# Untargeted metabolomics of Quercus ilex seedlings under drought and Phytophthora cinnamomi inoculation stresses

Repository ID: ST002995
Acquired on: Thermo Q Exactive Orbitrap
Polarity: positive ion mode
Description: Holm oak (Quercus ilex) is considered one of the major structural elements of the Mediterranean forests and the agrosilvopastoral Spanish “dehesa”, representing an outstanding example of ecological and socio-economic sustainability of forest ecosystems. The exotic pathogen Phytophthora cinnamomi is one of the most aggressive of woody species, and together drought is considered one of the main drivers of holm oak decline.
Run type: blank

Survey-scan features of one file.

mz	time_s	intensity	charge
331.2837	645	1.3e6	-
379.2812	645	9.6e5	-
313.2731	645	5.2e5	-
421.2528	645	5.2e5	-
132.0653	645	3.4e5	-
255.2315	645	2.8e5	-
348.3103	646	9.5e5	-
405.2592	646	2.5e5	-
193.0554	646	2.5e5	-
110.0598	646	2.5e5	-
139.9877	646	3.3e5	-
150.0082	646	3.2e5	-
155.0006	646	2.9e5	-
130.0174	646	2.8e5	-
166.0640	646	2.7e5	-
294.8876	646	2.8e5	-
363.2499	647	4.0e5	-
143.0676	647	3.6e5	-
383.2761	647	3.3e5	-
149.0342	647	3.2e5	-
167.9878	647	2.6e5	-
119.0853	647	2.3e5	-
267.1564	647	2.5e5	-
318.1178	647	3.1e5	-
319.1940	648	1.0e6	-
325.2109	648	8.5e5	-
365.1996	648	8.4e5	-
335.1661	648	7.3e5	-
351.2203	648	5.3e5	-
265.1783	648	3.1e5	-
158.9975	648	2.4e5	-
249.1845	648	1.1e6	-
267.1199	648	2.8e5	-
214.9885	648	2.5e5	-
368.4244	648	1.3e6	1
281.2448	648	9.5e5	-
589.4275	648	3.9e5	-
386.3984	648	3.6e5	-
253.1770	648	2.9e5	-
545.4012	648	5.6e5	-
